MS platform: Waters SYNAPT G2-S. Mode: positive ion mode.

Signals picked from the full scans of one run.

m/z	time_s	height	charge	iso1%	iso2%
397.091	382	8.9e2	-	-	-
394.213	382	5.0e2	-	-	-
592.295	383	1.9e3	1	42	-
114.066	383	1.9e3	-	-	-
136.048	383	1.2e3	-	-	-
264.159	383	1.0e3	-	-	-
170.032	383	7.7e2	-	-	-
133.072	383	6.8e2	-	-	-
115.050	383	5.7e2	-	-	-
461.260	383	5.6e2	-	-	-
203.139	384	1.2e3	-	-	-
198.123	384	1.0e3	-	-	-
244.129	385	1.6e3	-	-	-
310.176	385	7.7e2	-	-	-
100.075	385	6.4e2	-	-	-
168.065	386	1.1e3	-	-	-
169.035	386	8.4e2	-	-	-
266.150	387	1.2e3	-	-	-
242.157	387	1.1e3	-	-	-
192.123	387	5.9e2	-	-	-
281.099	389	1.3e3	-	-	-
238.143	389	7.4e2	-	-	-
203.103	389	6.7e2	-	-	-
190.143	390	2.9e3	1	10	-
346.221	390	1.0e3	-	-	-
332.133	390	9.5e2	-	-	-
243.145	390	8.5e2	-	-	-
515.536	390	7.1e2	-	-	-
834.235	390	6.7e2	-	-	-
125.046	390	5.1e2	-	-	-
180.102	391	1.8e3	1	23	-
297.676	391	7.2e2	-	-	-
159.044	391	6.0e2	-	-	-
131.049	391	5.3e2	-	-	-
319.126	392	2.8e3	1	16	-
382.109	392	9.2e2	-	-	-
146.081	392	6.7e2	-	-	-
335.101	393	2.7e3	1	14	9
211.144	393	1.4e3	-	-	-
686.195	393	8.8e2	-	-	-
156.065	393	8.4e2	-	-	-
138.055	393	8.0e2	-	-	-
239.138	393	7.4e2	-	-	-
297.694	393	5.2e2	-	-	-
297.787	393	5.2e2	-	-	-
251.138	394	2.0e3	-	-	-
283.139	394	9.7e2	-	-	-
159.076	394	8.5e2	-	-	-
297.713	394	8.3e2	-	-	-
128.070	394	8.0e2	-	-	-
297.781	394	7.9e2	-	-	-
101.034	394	6.4e2	-	-	-
190.118	395	2.2e3	1	16	-
297.735	395	7.6e2	-	-	-
297.749	395	6.2e2	-	-	-
204.032	396	9.1e2	-	-	-
246.077	396	5.6e2	-	-	-
228.069	396	5.2e2	-	-	-
167.070	397	1.0e3	-	-	-
112.075	397	7.6e2	-	-	-
378.137	397	5.4e2	-	-	-
273.180	398	1.6e3	-	-	-
111.055	398	1.2e3	-	-	-
245.113	398	1.1e3	-	-	-
344.206	399	2.5e3	1	23	-
175.108	399	9.8e2	-	-	-
257.078	399	5.4e2	-	-	-
257.081	400	8.0e2	-	-	-
194.065	400	5.4e2	-	-	-
257.159	401	8.3e2	-	-	-
612.184	401	6.3e2	1	30	-
367.148	402	2.8e3	-	-	-
448.059	402	2.7e3	1	21	18
432.085	402	2.7e3	1	15	-
335.072	402	2.3e3	1	15	-
410.104	402	2.3e3	-	-	-
346.222	402	2.1e3	1	23	-
130.097	402	2.0e3	-	-	-
230.113	402	1.9e3	-	-	-
735.926	402	1.7e3	2	82	-
216.123	402	1.2e3	-	-	-
316.211	402	9.0e2	-	-	-
376.150	402	5.9e2	-	-	-
295.165	403	2.7e3	-	-	-
286.175	403	2.2e3	1	16	-
141.065	403	2.1e3	-	-	-
273.108	403	1.8e3	-	-	-
332.132	403	1.3e3	1	15	-
307.078	403	1.3e3	-	-	-
315.166	403	1.3e3	-	-	-
444.171	403	9.3e2	-	-	-
343.160	403	8.8e2	-	-	-
260.123	403	8.1e2	-	-	-
180.086	403	7.1e2	-	-	-
208.096	403	6.5e2	-	-	-
138.091	403	5.6e2	-	-	-
127.039	405	2.8e3	1	12	-
163.060	405	2.0e3	-	-	-
142.086	405	1.4e3	-	-	-
325.112	405	1.1e3	-	-	-
289.091	405	9.2e2	-	-	-
508.272	405	9.0e2	-	-	-
143.081	405	7.2e2	-	-	-
687.199	405	6.7e2	1	53	-
360.149	405	6.6e2	-	-	-
252.053	406	2.1e3	1	18	-
212.091	406	1.9e3	-	-	-
281.112	406	1.5e3	-	-	-
213.123	406	1.0e3	-	-	-
311.074	406	5.7e2	-	-	-
257.163	406	5.7e2	-	-	-
247.165	407	1.9e3	1	18	-
298.092	407	1.9e3	-	-	-
258.096	407	1.1e3	-	-	-
296.164	407	1.0e3	-	-	-
358.196	407	7.7e2	-	-	-
260.093	407	6.9e2	-	-	-
214.118	407	5.9e2	-	-	-
384.073	407	5.5e2	-	-	-
341.081	407	5.4e2	-	-	-
126.021	407	5.3e2	-	-	-
122.060	407	5.3e2	-	-	-
152.034	408	2.2e3	-	-	-
323.159	408	1.6e3	-	-	-
380.153	408	6.5e2	-	-	-
244.129	409	2.5e3	-	-	-
347.096	409	1.3e3	-	-	-
302.085	409	1.1e3	-	-	-
185.128	409	7.5e2	-	-	-
611.180	409	6.2e2	-	-	-
526.175	410	2.4e3	1	19	-
171.065	410	2.0e3	-	-	-
182.081	410	1.7e3	1	14	-
547.103	410	1.5e3	-	-	-
162.054	410	1.4e3	-	-	-
486.501	410	1.1e3	1	42	-
531.131	410	9.8e2	-	-	-
333.117	410	7.5e2	-	-	-
293.148	410	6.2e2	-	-	-
245.149	410	5.4e2	-	-	-
311.159	411	1.7e3	1	24	-
176.091	411	1.2e3	-	-	-
241.119	411	5.1e2	-	-	-
219.047	412	1.1e3	-	-	-
180.102	412	7.8e2	-	-	-
178.950	412	5.5e2	-	-	-
224.127	413	1.8e3	1	15	-
305.161	413	1.6e3	1	23	-
283.128	413	1.4e3	-	-	-
182.092	413	1.0e3	-	-	-
254.102	413	1.0e3	-	-	-
271.059	413	7.0e2	-	-	-
428.190	413	6.8e2	-	-	-
203.113	413	6.5e2	-	-	-
118.086	413	5.4e2	-	-	-
256.117	413	5.4e2	-	-	-
341.170	414	1.8e3	1	22	-
157.097	414	1.8e3	-	-	-
189.033	414	1.4e3	-	-	-
196.096	414	1.3e3	-	-	-
115.086	414	9.5e2	-	-	-
259.074	414	7.9e2	-	-	-
492.100	414	6.3e2	-	-	-
535.087	415	2.3e3	-	-	-
422.101	415	1.9e3	1	25	-
307.077	415	1.5e3	-	-	-
116.070	415	1.5e3	-	-	-
175.119	415	1.2e3	-	-	-
362.100	415	1.0e3	-	-	-
191.048	415	1.0e3	-	-	-
100.076	415	9.9e2	-	-	-
287.069	415	9.2e2	-	-	-
113.071	415	8.0e2	-	-	-
172.060	415	6.3e2	-	-	-
378.111	415	5.4e2	-	-	-
166.086	417	2.1e3	-	-	-
158.092	417	1.3e3	-	-	-
342.190	417	1.1e3	-	-	-
362.216	417	9.6e2	-	-	-
199.118	417	8.8e2	-	-	-
351.105	417	8.2e2	-	-	-
327.095	417	5.9e2	-	-	-
188.035	417	5.5e2	-	-	-
276.156	417	5.1e2	-	-	-
407.183	418	2.1e3	-	-	-
166.053	418	1.6e3	-	-	-
291.144	418	1.5e3	-	-	-
289.231	418	7.3e2	-	-	-
291.104	418	6.7e2	-	-	-
149.026	419	2.2e3	-	-	-
274.092	419	6.0e2	-	-	-
213.135	419	5.8e2	-	-	-
345.092	420	2.8e3	1	28	-
152.034	420	2.1e3	-	-	-
170.044	420	6.7e2	-	-	-
459.474	420	6.5e2	-	-	-
319.095	420	5.8e2	-	-	-
383.047	420	5.6e2	-	-	-
531.130	421	1.3e3	-	-	-
515.536	421	7.2e2	-	-	-
238.093	421	5.0e2	-	-	-
171.065	422	2.6e3	1	21	-
347.096	422	1.9e3	-	-	-
547.104	422	1.9e3	-	-	-
281.113	422	1.8e3	-	-	-
132.011	422	9.5e2	-	-	-
235.107	422	8.5e2	-	-	-
174.076	422	8.4e2	-	-	-
341.045	422	6.5e2	-	-	-
225.121	422	6.2e2	-	-	-
735.927	423	1.7e3	2	74	-
140.107	423	1.2e3	-	-	-
191.102	423	1.1e3	-	-	-
593.147	423	1.1e3	-	-	-
243.065	423	8.6e2	-	-	-
192.032	423	6.8e2	-	-	-
282.122	423	6.4e2	-	-	-
350.170	423	6.2e2	-	-	-
550.626	423	5.5e2	-	-	-
453.142	424	2.6e3	-	-	-
275.069	424	2.4e3	-	-	-
475.124	424	1.7e3	1	28	-
519.114	424	1.7e3	1	27	-
173.092	424	1.6e3	-	-	-
338.171	424	1.0e3	-	-	-
271.060	424	9.0e2	-	-	-
147.076	424	8.8e2	-	-	-
367.074	424	7.1e2	-	-	-
325.174	424	6.2e2	-	-	-
497.132	425	2.7e3	1	26	-
491.098	425	2.1e3	-	-	-
296.065	425	1.1e3	-	-	-
351.103	425	8.0e2	-	-	-
393.098	425	6.6e2	-	-	-
409.072	425	5.8e2	-	-	-
416.154	425	5.1e2	-	-	-
610.317	426	1.0e3	1	33	-
256.081	426	7.5e2	-	-	-
279.134	426	7.2e2	-	-	-
238.071	426	6.0e2	-	-	-
187.107	427	2.5e3	1	12	-
302.086	427	1.5e3	-	-	-
110.071	427	1.2e3	-	-	-
114.066	427	1.0e3	-	-	-
302.182	427	1.0e3	-	-	-
229.130	427	1.0e3	-	-	-
311.122	427	9.6e2	-	-	-
486.502	427	9.4e2	-	-	-
141.102	427	8.3e2	-	-	-
271.129	427	6.9e2	-	-	-
738.374	427	6.9e2	-	-	-
325.052	427	6.6e2	-	-	-
279.093	427	5.4e2	-	-	-
514.533	429	1.7e3	-	-	-
289.139	429	1.3e3	-	-	-
132.102	429	9.2e2	-	-	-
362.368	429	7.3e2	-	-	-
454.145	429	6.9e2	-	-	-
243.134	429	6.6e2	-	-	-
332.091	429	6.0e2	-	-	-
327.094	429	5.3e2	-	-	-
379.120	430	1.8e3	1	17	-
270.063	430	1.0e3	-	-	-
156.076	430	8.9e2	-	-	-
254.070	430	8.1e2	-	-	-
536.090	430	7.9e2	-	-	-
318.164	430	6.3e2	-	-	-
126.102	431	2.0e3	-	-	-
362.216	431	1.3e3	-	-	-
128.107	431	8.2e2	-	-	-
109.076	432	2.2e3	-	-	-
128.070	432	1.2e3	-	-	-
332.206	432	1.1e3	-	-	-
330.190	432	8.8e2	-	-	-
153.065	432	7.6e2	-	-	-
426.198	432	6.8e2	-	-	-
125.071	432	5.6e2	-	-	-
356.172	432	5.3e2	-	-	-
233.149	433	1.9e3	1	14	-
332.095	433	1.7e3	-	-	-
162.055	433	9.1e2	-	-	-
345.176	433	6.2e2	-	-	-
147.113	433	5.9e2	-	-	-
314.085	433	5.4e2	-	-	-
316.175	434	2.5e3	1	19	-
292.103	434	1.7e3	-	-	-
210.076	434	1.7e3	-	-	-
253.152	434	1.5e3	-	-	-
175.082	434	1.4e3	-	-	-
348.068	434	9.7e2	-	-	-
342.138	434	8.5e2	-	-	-
357.212	434	7.6e2	-	-	-
247.129	435	1.9e3	-	-	-
393.168	435	1.6e3	1	32	-
201.123	435	1.4e3	-	-	-
626.311	435	1.1e3	1	29	-
132.011	435	7.3e2	-	-	-
127.086	435	6.0e2	-	-	-
145.049	436	2.7e3	1	11	26
317.160	436	2.6e3	-	-	-
197.080	436	7.9e2	-	-	-
346.123	436	7.1e2	-	-	-
279.132	436	6.7e2	-	-	-
199.145	436	5.7e2	-	-	-
172.072	436	5.3e2	-	-	-
377.143	437	1.3e3	-	-	-
360.149	437	9.9e2	-	-	-
127.039	437	9.6e2	-	-	-
175.144	437	9.1e2	-	-	-
239.139	437	8.8e2	-	-	-
167.070	437	8.5e2	-	-	-
267.581	437	6.1e2	-	-	-
150.056	437	5.2e2	-	-	-
227.091	438	1.2e3	-	-	-
324.103	438	7.3e2	-	-	-
293.079	438	7.2e2	-	-	-
438.159	438	6.7e2	-	-	-
134.096	438	6.3e2	-	-	-
118.086	438	5.3e2	-	-	-
289.116	439	2.2e3	1	14	-
305.089	439	2.2e3	1	18	21
280.091	439	1.1e3	-	-	-
184.073	439	1.0e3	-	-	-
267.691	439	8.0e2	-	-	-
524.235	439	7.3e2	-	-	-
267.431	439	5.1e2	-	-	-
267.647	441	7.0e2	-	-	-
236.057	441	6.1e2	-	-	-
138.022	441	5.9e2	-	-	-
289.090	441	5.8e2	-	-	-
267.566	442	6.0e2	-	-	-
319.193	443	9.4e2	-	-	-
267.518	443	6.5e2	-	-	-
232.081	443	5.2e2	-	-	-
442.095	444	9.3e2	-	-	-
330.190	444	8.5e2	-	-	-
147.112	444	8.3e2	-	-	-
267.576	444	5.8e2	-	-	-
324.128	444	5.8e2	-	-	-
163.060	445	2.2e3	-	-	-
167.033	445	8.8e2	-	-	-
185.056	445	6.4e2	-	-	-
267.537	445	6.0e2	-	-	-
326.117	445	5.9e2	-	-	-
179.034	445	5.4e2	-	-	-
267.402	445	5.3e2	-	-	-
296.160	446	1.5e3	-	-	-
834.242	446	1.1e3	-	-	-
267.653	446	1.1e3	-	-	-
331.160	446	8.1e2	-	-	-
408.148	446	7.6e2	-	-	-
168.029	446	6.9e2	-	-	-
197.044	446	6.4e2	-	-	-
196.060	446	6.3e2	-	-	-
179.070	446	6.0e2	-	-	-
121.028	447	5.8e2	-	-	-
137.060	447	5.2e2	-	-	-
393.168	448	1.9e3	-	-	-
626.312	448	1.5e3	1	23	-
377.144	448	1.3e3	-	-	-
190.016	448	8.8e2	-	-	-
254.101	448	8.7e2	-	-	-
267.716	448	7.6e2	-	-	-
267.686	448	6.3e2	-	-	-
267.386	448	5.4e2	-	-	-
239.139	449	8.7e2	-	-	-
134.096	449	8.0e2	-	-	-
260.124	449	6.7e2	-	-	-
314.124	449	6.6e2	-	-	-
267.551	449	5.4e2	-	-	-
249.122	450	2.5e3	1	17	-
154.086	450	1.9e3	1	16	-
267.636	450	1.1e3	-	-	-
267.725	450	8.3e2	-	-	-
267.594	450	7.8e2	-	-	-
221.127	450	7.4e2	-	-	-
486.504	450	6.6e2	-	-	-
267.465	450	6.3e2	-	-	-
267.521	450	5.5e2	-	-	-
162.091	450	5.3e2	-	-	-
267.481	450	5.1e2	-	-	-
533.257	451	2.7e3	1	32	-
179.117	451	1.4e3	-	-	-
180.101	451	1.1e3	-	-	-
110.096	451	9.5e2	-	-	-
267.697	451	8.8e2	-	-	-
164.106	451	8.7e2	-	-	-
267.671	451	8.0e2	-	-	-
596.301	451	5.9e2	-	-	-
267.530	451	5.5e2	-	-	-
267.620	452	1.2e3	-	-	-
267.584	452	8.0e2	-	-	-
267.676	452	7.5e2	-	-	-
451.122	452	6.8e2	-	-	-
336.107	454	1.4e3	-	-	-
812.439	454	1.2e3	-	-	-
343.122	454	1.2e3	-	-	-
160.076	454	1.2e3	-	-	-
442.094	454	8.4e2	-	-	-
159.076	454	7.3e2	-	-	-
